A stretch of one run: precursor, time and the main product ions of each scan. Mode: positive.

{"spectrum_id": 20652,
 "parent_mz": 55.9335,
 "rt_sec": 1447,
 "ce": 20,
 "Mz": [46.736, 52.184, 55.933],
 "int": [100, 100, 999]}

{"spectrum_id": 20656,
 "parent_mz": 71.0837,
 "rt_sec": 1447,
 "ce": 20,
 "Mz": [53.938, 55.933, 64.442, 68.555],
 "int": [999, 394, 127, 127]}

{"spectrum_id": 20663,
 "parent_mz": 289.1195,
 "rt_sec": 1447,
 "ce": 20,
 "Mz": [54.004, 61.042, 96.064, 185.879, 186.978, 194.931, 289.119],
 "int": [187, 958, 187, 187, 603, 999, 520]}

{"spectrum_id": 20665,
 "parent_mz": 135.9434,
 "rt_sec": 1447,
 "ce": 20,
 "Mz": [47.988, 68.023, 75.979, 86.070],
 "int": [999, 999, 999, 999]}

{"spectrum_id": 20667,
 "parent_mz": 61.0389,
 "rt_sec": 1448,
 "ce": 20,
 "Mz": [44.201, 55.985, 56.999],
 "int": [999, 562, 562]}

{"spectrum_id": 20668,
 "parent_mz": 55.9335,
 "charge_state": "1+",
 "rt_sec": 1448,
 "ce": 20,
 "Mz": [41.485, 52.016, 52.426, 55.934],
 "int": [123, 123, 123, 999]}

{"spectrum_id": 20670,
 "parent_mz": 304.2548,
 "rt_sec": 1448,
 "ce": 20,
 "Mz": [52.901, 69.031, 69.894, 166.990, 168.937, 172.088, 269.906],
 "int": [143, 587, 143, 159, 888, 143, 999]}

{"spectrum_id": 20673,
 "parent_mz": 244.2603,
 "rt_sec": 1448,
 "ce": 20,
 "Mz": [41.706, 42.300, 44.156, 51.142, 68.140, 98.065, 126.673, 134.296, 145.397, 156.888, 158.432, 203.273, 244.258],
 "int": [237, 237, 237, 237, 237, 999, 237, 237, 237, 552, 237, 237, 946]}

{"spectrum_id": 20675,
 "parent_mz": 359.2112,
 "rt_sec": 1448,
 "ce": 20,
 "Mz": [78.949, 126.875, 167.177, 175.983, 186.016, 198.952, 198.992, 219.854, 227.934, 247.149, 271.945, 298.915, 346.729],
 "int": [183, 754, 611, 469, 183, 999, 856, 265, 183, 183, 775, 387, 183]}

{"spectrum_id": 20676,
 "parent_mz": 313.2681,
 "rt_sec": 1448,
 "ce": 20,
 "Mz": [60.052, 61.065, 67.054, 68.054, 91.054, 112.153, 114.079, 126.896, 129.159, 131.922, 253.270, 277.082, 285.969],
 "int": [839, 161, 820, 161, 945, 161, 161, 161, 161, 999, 161, 161, 803]}

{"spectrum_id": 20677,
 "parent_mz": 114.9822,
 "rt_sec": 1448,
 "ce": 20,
 "Mz": [55.933, 56.942, 72.936, 75.076, 111.102],
 "int": [666, 999, 603, 187, 187]}

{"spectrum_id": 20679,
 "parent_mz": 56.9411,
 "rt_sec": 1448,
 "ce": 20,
 "Mz": [56.946, 62.593, 63.639, 64.139, 83.572, 96.607, 117.083, 160.719, 167.175, 243.114, 253.380, 290.224, 396.206],
 "int": [999, 999, 999, 999, 999, 999, 999, 999, 999, 999, 999, 999, 999]}

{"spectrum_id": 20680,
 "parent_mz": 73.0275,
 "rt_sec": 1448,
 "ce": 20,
 "Mz": [55.417, 55.934, 56.056, 63.832, 68.355],
 "int": [180, 999, 180, 180, 180]}

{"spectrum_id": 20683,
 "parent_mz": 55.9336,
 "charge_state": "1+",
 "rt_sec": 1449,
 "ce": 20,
 "Mz": [46.733, 47.070, 52.399, 55.933],
 "int": [34, 34, 34, 999]}

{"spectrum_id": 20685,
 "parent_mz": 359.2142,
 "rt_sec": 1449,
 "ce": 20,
 "Mz": [43.053, 54.961, 55.933, 69.978, 184.941, 208.895, 278.339, 286.022, 286.980],
 "int": [816, 184, 999, 184, 469, 673, 184, 612, 184]}

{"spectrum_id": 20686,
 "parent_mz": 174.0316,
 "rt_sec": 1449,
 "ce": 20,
 "Mz": [40.624, 47.625, 47.938, 50.729, 52.139, 68.636, 68.805, 131.250, 169.508],
 "int": [999, 999, 999, 999, 999, 999, 999, 999, 999]}

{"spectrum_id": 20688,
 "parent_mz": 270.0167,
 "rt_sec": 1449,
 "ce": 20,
 "Mz": [55.933, 57.069, 59.041, 132.900, 139.950, 146.887, 150.911, 162.145, 167.000, 180.012, 211.951, 216.811, 230.066, 236.779, 239.851, 254.243],
 "int": [688, 999, 100, 477, 100, 100, 455, 100, 233, 100, 255, 100, 588, 100, 100, 411]}

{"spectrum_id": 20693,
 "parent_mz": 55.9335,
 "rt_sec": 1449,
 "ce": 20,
 "Mz": [55.933],
 "int": [999]}

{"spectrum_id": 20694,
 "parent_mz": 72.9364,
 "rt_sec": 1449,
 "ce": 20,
 "Mz": [47.846, 49.308, 55.240, 55.934, 66.069],
 "int": [115, 115, 115, 999, 115]}

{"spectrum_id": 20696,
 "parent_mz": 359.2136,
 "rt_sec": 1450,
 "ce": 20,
 "Mz": [56.027, 59.053, 116.849, 177.189, 186.801, 205.142, 208.898, 216.261, 239.931, 242.110, 267.265, 341.307],
 "int": [155, 155, 155, 155, 155, 155, 655, 155, 517, 155, 999, 534]}

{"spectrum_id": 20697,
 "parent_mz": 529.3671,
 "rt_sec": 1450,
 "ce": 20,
 "Mz": [60.092, 117.124, 131.069, 134.086, 139.901, 189.808, 196.078, 206.183, 238.747, 239.072, 286.879, 291.234, 294.789, 310.055, 313.077, 327.881, 334.871, 369.259],
 "int": [219, 219, 975, 999, 219, 219, 219, 219, 219, 219, 219, 779, 219, 219, 219, 219, 219, 634]}

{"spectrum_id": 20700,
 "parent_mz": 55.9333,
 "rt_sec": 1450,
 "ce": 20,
 "Mz": [55.934],
 "int": [999]}

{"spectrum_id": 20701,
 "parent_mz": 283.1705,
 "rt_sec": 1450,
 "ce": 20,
 "Mz": [41.038, 43.054, 45.035, 45.512, 46.736, 53.038, 53.939, 60.723, 65.140, 69.069, 75.599, 80.281, 85.096, 88.596, 95.621, 103.294, 133.085, 207.021],
 "int": [999, 353, 345, 66, 66, 426, 66, 66, 66, 279, 66, 66, 66, 66, 66, 66, 338, 279]}

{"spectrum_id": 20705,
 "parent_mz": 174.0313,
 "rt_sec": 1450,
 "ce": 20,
 "Mz": [43.002, 58.041, 90.902, 90.949, 102.122, 127.874, 145.125, 153.879],
 "int": [999, 134, 611, 835, 134, 134, 134, 134]}

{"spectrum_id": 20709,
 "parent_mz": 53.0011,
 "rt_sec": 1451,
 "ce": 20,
 "Mz": [40.816, 42.070, 49.494, 53.003],
 "int": [155, 155, 155, 999]}

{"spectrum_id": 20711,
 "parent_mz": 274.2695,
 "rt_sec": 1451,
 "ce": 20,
 "Mz": [43.053, 45.035, 55.934, 56.942, 88.072, 102.088, 104.936, 109.993, 118.062, 135.830, 184.903, 229.127, 236.030, 269.728, 274.271],
 "int": [999, 652, 507, 463, 956, 811, 130, 130, 536, 130, 130, 130, 594, 130, 666]}

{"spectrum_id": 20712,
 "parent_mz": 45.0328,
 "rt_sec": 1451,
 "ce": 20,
 "Mz": [40.679],
 "int": [999]}

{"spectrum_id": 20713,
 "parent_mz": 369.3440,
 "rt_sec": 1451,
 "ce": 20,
 "Mz": [45.032, 55.915, 59.894, 61.039, 67.024, 71.917, 87.889, 123.059, 133.085, 135.118, 165.889, 184.232, 204.135, 269.122, 270.327, 275.770, 276.016, 293.341],
 "int": [467, 84, 84, 999, 93, 84, 84, 84, 504, 607, 84, 84, 84, 392, 84, 84, 84, 84]}

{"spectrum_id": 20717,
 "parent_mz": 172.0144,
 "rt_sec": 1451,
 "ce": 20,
 "Mz": [41.220, 44.351, 47.497, 55.933, 92.661, 121.076, 137.629],
 "int": [123, 123, 123, 999, 123, 137, 123]}

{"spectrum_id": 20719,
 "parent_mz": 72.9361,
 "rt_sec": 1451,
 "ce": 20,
 "Mz": [47.417, 48.401, 55.934],
 "int": [123, 287, 999]}

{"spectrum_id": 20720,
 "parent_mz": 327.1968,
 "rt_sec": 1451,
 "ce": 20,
 "Mz": [41.037, 45.040, 55.934, 102.952, 107.058, 159.979, 165.889, 169.878, 178.917, 189.002, 192.832, 223.068, 248.984, 298.842, 319.393, 324.186],
 "int": [923, 716, 509, 754, 942, 923, 170, 622, 999, 716, 490, 811, 170, 170, 189, 170]}

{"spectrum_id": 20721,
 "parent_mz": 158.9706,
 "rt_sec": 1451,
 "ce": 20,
 "Mz": [44.485, 49.775, 56.942, 60.353, 68.215, 83.894, 94.493, 98.478, 100.489, 100.726, 114.469, 134.369, 144.765],
 "int": [45, 45, 999, 45, 45, 45, 45, 45, 45, 45, 45, 45, 45]}

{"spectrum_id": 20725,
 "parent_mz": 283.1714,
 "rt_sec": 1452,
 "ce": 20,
 "Mz": [45.033, 48.646, 55.053, 56.357, 57.069, 63.987, 79.373, 83.085, 89.094, 121.294, 132.607, 139.058, 139.413, 141.755, 157.042, 168.102, 171.494, 178.442],
 "int": [999, 41, 312, 41, 280, 41, 41, 217, 41, 41, 45, 41, 41, 41, 41, 163, 41, 45]}

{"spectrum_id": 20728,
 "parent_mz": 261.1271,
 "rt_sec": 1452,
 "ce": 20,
 "Mz": [55.935, 58.940, 61.965, 109.102, 119.968, 120.080, 128.980, 137.064, 170.836, 174.978, 225.114, 261.125],
 "int": [790, 145, 145, 564, 725, 693, 967, 145, 145, 145, 145, 999]}

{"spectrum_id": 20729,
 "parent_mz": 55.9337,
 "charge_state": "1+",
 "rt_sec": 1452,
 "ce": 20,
 "Mz": [55.935],
 "int": [999]}

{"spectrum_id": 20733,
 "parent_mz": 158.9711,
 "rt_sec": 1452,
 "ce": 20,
 "Mz": [44.012, 55.934, 55.979, 56.942, 57.942, 70.956, 100.941],
 "int": [433, 450, 83, 749, 341, 999, 416]}

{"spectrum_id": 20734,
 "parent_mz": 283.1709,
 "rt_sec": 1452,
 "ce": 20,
 "Mz": [41.037, 41.045, 45.034, 57.068, 57.079, 58.994, 61.039, 67.053, 69.069, 83.084, 84.032, 92.866, 110.584, 113.275, 177.109, 177.163, 223.004, 239.145],
 "int": [798, 207, 999, 421, 270, 251, 358, 327, 616, 163, 57, 57, 57, 57, 251, 283, 264, 314]}

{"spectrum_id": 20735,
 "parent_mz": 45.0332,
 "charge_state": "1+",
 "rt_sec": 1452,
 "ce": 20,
 "Mz": [44.766],
 "int": [999]}

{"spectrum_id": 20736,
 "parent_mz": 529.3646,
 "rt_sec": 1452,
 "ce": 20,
 "Mz": [46.065, 80.953, 150.880, 154.844, 177.055, 177.111, 220.038, 223.096, 271.217, 275.021, 292.233, 315.174, 323.213, 336.261, 368.187, 370.186, 401.126, 483.331],
 "int": [726, 618, 164, 164, 164, 672, 545, 164, 164, 999, 527, 763, 164, 164, 164, 164, 164, 509]}

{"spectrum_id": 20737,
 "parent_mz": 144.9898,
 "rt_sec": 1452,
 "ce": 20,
 "Mz": [65.254, 67.852, 68.933, 71.050, 86.327, 90.422, 112.356, 123.730, 127.329, 129.654],
 "int": [999, 999, 999, 999, 999, 999, 999, 999, 999, 999]}

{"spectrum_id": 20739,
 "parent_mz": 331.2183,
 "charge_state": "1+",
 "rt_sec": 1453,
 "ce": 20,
 "Mz": [43.061, 45.033, 55.932, 72.936, 103.006, 119.046, 130.974, 149.904, 150.912, 169.082, 174.031, 178.919, 180.983, 192.908, 209.937, 245.985, 269.010, 331.219],
 "int": [380, 447, 425, 320, 432, 425, 194, 313, 201, 320, 246, 224, 447, 358, 261, 268, 239, 999]}

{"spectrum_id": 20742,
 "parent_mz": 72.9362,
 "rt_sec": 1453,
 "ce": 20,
 "Mz": [52.886, 55.934, 55.942, 64.202, 68.563, 71.237, 72.935],
 "int": [132, 632, 602, 132, 132, 132, 999]}

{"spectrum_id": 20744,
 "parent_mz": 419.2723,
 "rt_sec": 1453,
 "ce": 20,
 "Mz": [53.080, 55.990, 84.977, 126.951, 130.924, 173.874, 180.892, 257.853, 299.038, 299.903, 333.919, 341.300, 359.219, 375.723, 377.803, 379.890, 419.270],
 "int": [187, 187, 187, 187, 479, 187, 853, 187, 187, 187, 187, 958, 687, 187, 187, 187, 999]}

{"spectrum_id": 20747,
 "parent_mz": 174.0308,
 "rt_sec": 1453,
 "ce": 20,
 "Mz": [52.606, 56.282, 56.553, 56.942, 57.389, 58.846, 75.328, 83.566, 102.500, 120.672, 132.899, 135.245, 140.784],
 "int": [272, 272, 272, 999, 272, 272, 272, 272, 272, 272, 272, 272, 272]}

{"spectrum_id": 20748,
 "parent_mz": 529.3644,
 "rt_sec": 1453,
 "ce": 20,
 "Mz": [45.033, 92.064, 99.123, 177.111, 198.974, 202.034, 209.114, 258.722, 289.215, 291.233, 330.811, 337.329, 346.837, 368.681, 386.897, 403.235, 467.732, 529.370],
 "int": [785, 128, 128, 757, 128, 128, 342, 128, 528, 314, 128, 128, 599, 271, 999, 414, 285, 614]}

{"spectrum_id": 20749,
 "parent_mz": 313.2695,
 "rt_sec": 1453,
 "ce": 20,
 "Mz": [45.032, 57.966, 64.970, 126.879, 132.108, 133.122, 135.018, 148.913, 160.863, 237.035, 283.842, 304.844],
 "int": [999, 899, 899, 899, 899, 899, 899, 899, 899, 899, 899, 899]}

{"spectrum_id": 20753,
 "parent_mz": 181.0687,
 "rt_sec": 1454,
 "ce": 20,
 "Mz": [49.711, 52.727, 78.800, 82.747, 96.397, 123.080],
 "int": [217, 195, 195, 195, 195, 999]}

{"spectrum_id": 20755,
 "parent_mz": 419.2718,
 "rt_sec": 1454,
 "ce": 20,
 "Mz": [45.053, 61.038, 97.053, 109.993, 149.837, 157.831, 197.789, 217.011, 243.830, 252.316, 274.264, 323.225, 383.304, 384.413, 404.350, 419.269],
 "int": [35, 258, 35, 35, 35, 35, 35, 223, 230, 35, 35, 123, 58, 35, 35, 999]}

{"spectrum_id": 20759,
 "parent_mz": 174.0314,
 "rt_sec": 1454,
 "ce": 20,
 "Mz": [44.721, 55.933, 63.001, 88.327, 131.816, 138.521, 147.135],
 "int": [138, 999, 645, 138, 138, 138, 138]}

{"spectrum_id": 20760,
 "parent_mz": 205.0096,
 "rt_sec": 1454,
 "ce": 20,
 "Mz": [43.018, 56.942, 59.058, 74.952, 96.951, 121.107, 144.100, 147.020, 178.039],
 "int": [999, 644, 145, 145, 145, 145, 145, 870, 403]}

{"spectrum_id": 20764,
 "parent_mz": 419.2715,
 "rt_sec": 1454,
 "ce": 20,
 "Mz": [52.026, 71.085, 116.099, 119.143, 121.114, 121.849, 142.055, 155.827, 224.855, 246.907, 277.069, 323.829, 344.975, 349.726, 364.439, 365.202, 419.269],
 "int": [66, 613, 66, 66, 66, 66, 255, 66, 314, 168, 66, 233, 66, 66, 66, 66, 999]}

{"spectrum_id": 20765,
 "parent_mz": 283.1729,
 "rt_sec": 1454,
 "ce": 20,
 "Mz": [43.053, 45.033, 48.371, 53.039, 53.785, 55.061, 66.019, 67.015, 69.070, 106.851, 111.114, 159.955, 205.020, 205.239, 205.931, 223.169, 241.631, 244.862],
 "int": [308, 999, 51, 188, 51, 194, 51, 51, 205, 51, 205, 154, 154, 51, 51, 285, 51, 51]}

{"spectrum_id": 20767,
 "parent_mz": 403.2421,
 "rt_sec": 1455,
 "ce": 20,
 "Mz": [149.143, 203.052, 267.891, 284.195, 287.220, 312.293, 321.808, 341.841, 349.891, 377.217, 403.239],
 "int": [155, 155, 500, 224, 155, 155, 155, 155, 155, 155, 999]}

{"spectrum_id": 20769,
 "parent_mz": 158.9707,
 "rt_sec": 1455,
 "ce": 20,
 "Mz": [52.426, 52.912, 55.934, 56.941, 59.048, 61.659, 70.958, 72.558, 72.933, 79.037, 88.800, 90.727, 91.716, 106.225, 111.356, 125.248, 131.315, 140.556],
 "int": [145, 145, 290, 999, 870, 145, 758, 145, 741, 145, 145, 145, 145, 145, 145, 145, 145, 145]}

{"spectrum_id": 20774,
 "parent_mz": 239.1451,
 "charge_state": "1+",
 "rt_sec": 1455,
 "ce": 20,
 "Mz": [45.033, 45.043, 107.880, 117.929, 201.985, 222.945, 234.969],
 "int": [999, 520, 62, 69, 62, 62, 62]}

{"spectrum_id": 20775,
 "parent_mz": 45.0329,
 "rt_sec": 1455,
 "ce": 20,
 "Mz": [40.205, 41.680],
 "int": [999, 999]}

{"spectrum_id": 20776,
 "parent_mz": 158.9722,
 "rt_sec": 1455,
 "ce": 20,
 "Mz": [48.611, 51.257, 53.191, 55.934, 56.942, 59.547, 65.661, 107.267, 118.400, 131.516, 147.318],
 "int": [86, 86, 86, 999, 504, 86, 86, 86, 86, 86, 86]}

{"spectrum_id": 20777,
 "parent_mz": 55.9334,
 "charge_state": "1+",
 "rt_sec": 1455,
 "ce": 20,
 "Mz": [41.828, 43.197, 45.914, 46.483, 55.933],
 "int": [80, 80, 80, 80, 999]}

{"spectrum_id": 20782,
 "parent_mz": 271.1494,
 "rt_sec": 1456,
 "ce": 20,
 "Mz": [45.032, 55.987, 150.933, 182.988, 188.953, 189.025, 254.156],
 "int": [444, 166, 555, 500, 999, 166, 166]}

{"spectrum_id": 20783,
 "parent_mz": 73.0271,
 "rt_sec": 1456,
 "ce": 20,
 "Mz": [46.557, 54.420, 55.934, 55.943],
 "int": [180, 180, 899, 999]}

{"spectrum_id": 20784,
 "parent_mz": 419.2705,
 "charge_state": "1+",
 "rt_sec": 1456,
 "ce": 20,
 "Mz": [98.995, 159.208, 167.158, 195.836, 210.124, 212.030, 219.893, 225.808, 243.793, 277.019, 279.768, 334.890, 354.865, 357.713, 358.865, 359.210, 377.870, 419.271],
 "int": [66, 66, 66, 66, 66, 110, 455, 66, 345, 66, 66, 162, 213, 66, 250, 338, 184, 999]}

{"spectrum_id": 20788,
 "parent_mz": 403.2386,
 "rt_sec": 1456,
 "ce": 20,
 "Mz": [99.045, 104.062, 128.894, 167.891, 191.227, 213.951, 265.947, 294.133, 296.694, 317.116, 341.231, 348.880, 361.409, 364.049, 403.238],
 "int": [107, 107, 380, 107, 107, 107, 107, 107, 107, 107, 309, 107, 107, 107, 999]}

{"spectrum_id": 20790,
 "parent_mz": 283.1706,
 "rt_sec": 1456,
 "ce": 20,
 "Mz": [43.017, 43.069, 43.689, 44.494, 44.546, 45.033, 52.950, 53.269, 55.657, 57.069, 57.936, 62.332, 71.087, 79.052, 161.981, 161.991, 172.038, 194.937],
 "int": [864, 97, 43, 43, 43, 999, 43, 48, 43, 579, 68, 43, 92, 314, 246, 203, 169, 203]}

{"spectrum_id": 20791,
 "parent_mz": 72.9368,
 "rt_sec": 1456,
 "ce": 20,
 "Mz": [45.370, 45.880, 50.937, 58.458, 63.279, 72.935],
 "int": [204, 204, 204, 204, 204, 999]}

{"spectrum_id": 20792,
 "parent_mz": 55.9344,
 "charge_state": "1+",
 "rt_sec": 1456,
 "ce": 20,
 "Mz": [40.487, 45.288, 55.933],
 "int": [112, 112, 999]}

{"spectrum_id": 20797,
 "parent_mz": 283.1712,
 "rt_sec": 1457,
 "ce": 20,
 "Mz": [41.042, 43.016, 43.054, 45.032, 45.713, 55.053, 56.941, 57.069, 57.931, 73.061, 240.036, 243.070, 247.236],
 "int": [227, 165, 353, 999, 71, 345, 215, 208, 90, 180, 153, 94, 153]}

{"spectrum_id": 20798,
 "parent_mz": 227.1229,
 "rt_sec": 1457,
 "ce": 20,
 "Mz": [53.039, 53.977, 83.018, 85.099, 93.070, 108.888, 109.034, 144.085, 147.990, 151.038, 159.920, 175.919],
 "int": [893, 191, 765, 191, 213, 191, 191, 191, 191, 999, 298, 191]}

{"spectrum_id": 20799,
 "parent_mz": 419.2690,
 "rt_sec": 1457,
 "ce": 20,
 "Mz": [113.950, 134.894, 178.232, 189.232, 211.805, 216.909, 297.860, 307.181, 314.898, 358.243, 419.271],
 "int": [56, 56, 56, 56, 56, 56, 248, 56, 56, 56, 999]}

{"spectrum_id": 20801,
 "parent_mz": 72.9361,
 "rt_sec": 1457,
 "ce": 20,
 "Mz": [40.880, 49.755, 53.828, 54.683, 55.934, 61.540, 70.800],
 "int": [95, 95, 95, 95, 999, 95, 95]}

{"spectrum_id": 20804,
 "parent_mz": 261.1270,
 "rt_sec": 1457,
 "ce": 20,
 "Mz": [44.025, 51.939, 51.952, 53.938, 90.947, 156.133, 162.846, 183.094, 184.062, 184.882, 197.065, 198.192, 236.957, 241.782, 241.880, 261.125],
 "int": [117, 428, 117, 688, 623, 117, 117, 143, 117, 117, 117, 117, 661, 117, 117, 999]}

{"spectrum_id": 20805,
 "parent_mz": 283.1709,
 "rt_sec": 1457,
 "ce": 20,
 "Mz": [45.032, 45.039, 53.037, 69.098, 139.871, 219.281, 253.748, 269.927],
 "int": [999, 371, 230, 47, 47, 47, 47, 47]}

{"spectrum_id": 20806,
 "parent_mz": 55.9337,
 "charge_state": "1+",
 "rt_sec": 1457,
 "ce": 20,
 "Mz": [47.669, 51.203, 53.276, 53.811, 55.935],
 "int": [428, 428, 428, 428, 999]}

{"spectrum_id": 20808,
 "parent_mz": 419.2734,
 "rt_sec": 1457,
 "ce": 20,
 "Mz": [54.984, 98.046, 129.845, 148.063, 161.092, 173.128, 174.139, 208.896, 244.830, 246.754, 292.048, 333.167, 340.860, 362.438, 386.381, 409.193, 419.269],
 "int": [110, 110, 110, 110, 207, 110, 110, 585, 731, 110, 292, 305, 634, 110, 110, 110, 999]}

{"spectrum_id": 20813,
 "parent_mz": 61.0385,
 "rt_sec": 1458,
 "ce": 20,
 "Mz": [46.315],
 "int": [999]}

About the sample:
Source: Homo sapiens
Acquired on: Bruker TIMS tof MS
Preparation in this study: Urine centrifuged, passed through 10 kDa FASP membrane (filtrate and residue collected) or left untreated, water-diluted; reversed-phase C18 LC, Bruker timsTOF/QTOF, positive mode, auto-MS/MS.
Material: urine
Extract: untreated raw urine
This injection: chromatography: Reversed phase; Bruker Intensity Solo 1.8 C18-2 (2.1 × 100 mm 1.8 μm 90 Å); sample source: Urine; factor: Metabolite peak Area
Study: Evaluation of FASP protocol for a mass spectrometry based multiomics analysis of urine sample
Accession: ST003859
